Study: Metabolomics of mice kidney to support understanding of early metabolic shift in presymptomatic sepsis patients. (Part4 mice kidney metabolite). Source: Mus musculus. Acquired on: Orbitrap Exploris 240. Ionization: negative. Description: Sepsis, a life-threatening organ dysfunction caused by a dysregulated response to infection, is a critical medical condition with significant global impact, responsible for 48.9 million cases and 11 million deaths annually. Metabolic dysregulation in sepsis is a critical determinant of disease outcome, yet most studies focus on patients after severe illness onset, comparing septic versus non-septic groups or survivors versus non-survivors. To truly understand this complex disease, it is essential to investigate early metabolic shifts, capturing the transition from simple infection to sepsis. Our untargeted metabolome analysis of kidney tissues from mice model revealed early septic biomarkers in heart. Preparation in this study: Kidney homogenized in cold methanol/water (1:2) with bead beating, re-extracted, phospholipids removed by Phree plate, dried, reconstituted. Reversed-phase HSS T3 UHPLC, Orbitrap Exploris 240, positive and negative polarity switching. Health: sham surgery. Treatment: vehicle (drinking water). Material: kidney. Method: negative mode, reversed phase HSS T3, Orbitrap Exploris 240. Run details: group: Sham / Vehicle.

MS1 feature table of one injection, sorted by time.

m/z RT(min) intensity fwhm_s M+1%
450.221 6.24 2.9e5 3 21
254.115 6.24 2.6e5 3 -
302.172 6.24 2.2e5 3 -
387.225 6.24 2.0e5 3 -
349.136 6.24 1.7e5 3 -
754.320 6.24 1.7e5 3 71
170.871 6.24 1.4e5 7 -
827.500 6.24 1.3e5 3 48
416.204 6.24 1.3e5 3 -
574.303 6.24 1.3e5 3 -
446.208 6.24 1.0e5 3 -
286.141 6.24 8.2e4 3 -
242.049 6.24 6.3e4 3 -
400.134 6.25 5.4e5 3 -
322.118 6.25 5.1e5 3 13
225.897 6.25 4.8e5 6 -
600.300 6.25 3.3e5 3 28
330.167 6.25 1.9e5 5 -
215.869 6.25 1.9e5 6 -
406.050 6.25 1.8e5 3 -
125.873 6.25 1.7e5 7 -
312.193 6.25 1.5e5 3 -
227.894 6.25 1.4e5 6 -
396.022 6.25 1.1e5 3 -
416.165 6.25 9.6e4 5 -
436.134 6.25 9.1e4 3 -
891.849 6.25 8.6e4 3 -
375.120 6.25 8.6e4 3 -
167.928 6.25 8.2e4 6 -
452.200 6.26 2.8e5 3 -
387.189 6.26 2.8e5 3 -
605.258 6.26 2.5e5 3 26
389.204 6.26 2.4e5 3 -
211.918 6.26 1.6e5 7 -
217.866 6.26 1.3e5 8 -
127.870 6.26 1.2e5 7 -
273.008 6.26 1.2e5 3 -
315.096 6.26 1.0e5 3 -
392.031 6.26 8.8e4 3 -
364.151 6.26 8.4e4 4 -
407.107 6.26 8.2e4 3 -
275.104 6.26 7.2e4 3 -
444.196 6.26 6.9e4 3 -
347.034 6.26 6.5e4 3 -
528.279 6.26 5.9e4 3 -
429.235 6.27 1.9e5 3 -
545.244 6.27 1.8e5 3 -
467.228 6.27 1.7e5 2 -
785.417 6.27 1.4e5 3 -
499.732 6.27 1.2e5 3 -
759.890 6.27 1.0e5 3 86
172.868 6.27 8.9e4 7 -
352.151 6.27 8.0e4 3 -
435.210 6.27 6.9e4 3 -
261.088 6.28 4.0e5 3 -
753.474 6.28 2.0e5 3 38
777.859 6.28 1.7e5 3 88
599.228 6.28 1.6e5 4 -
266.995 6.28 1.6e5 3 -
705.854 6.28 1.4e5 3 71
500.309 6.28 1.4e5 3 -
736.334 6.28 7.3e4 3 -
457.183 6.28 6.0e4 2 -
273.146 6.30 3.2e5 3 -
314.172 6.30 1.2e5 3 -
311.943 6.30 1.1e5 2 -
358.198 6.30 1.0e5 3 -
727.370 6.30 5.9e4 3 -
657.358 6.31 1.5e5 2 -
300.193 6.31 1.3e5 4 -
330.204 6.31 1.2e5 4 -
158.082 6.32 4.9e5 3 -
692.293 6.32 3.3e5 3 36
356.017 6.32 2.9e5 4 -
365.130 6.32 2.2e5 3 -
407.193 6.32 2.1e5 3 -
388.245 6.32 1.9e5 2 -
345.125 6.32 1.7e5 3 -
733.847 6.32 1.7e5 3 -
387.056 6.32 1.1e5 4 -
362.054 6.32 1.0e5 3 -
403.220 6.32 8.1e4 2 -
721.366 6.32 8.0e4 4 -
571.213 6.32 8.0e4 3 -
415.220 6.32 7.6e4 4 -
220.065 6.33 4.8e5 3 -
343.148 6.33 4.7e5 4 21
354.020 6.33 4.4e5 4 -
297.143 6.33 4.1e5 3 -
319.052 6.33 3.1e5 3 -
513.237 6.33 2.9e5 3 -
370.084 6.33 2.8e5 3 20
185.166 6.33 2.8e5 3 -
230.153 6.33 2.8e5 3 -
328.073 6.33 2.5e5 4 -
481.301 6.33 2.5e5 3 -
355.028 6.33 2.3e5 3 11
512.230 6.33 2.3e5 3 -
265.133 6.33 2.0e5 3 -
596.378 6.33 2.0e5 2 -
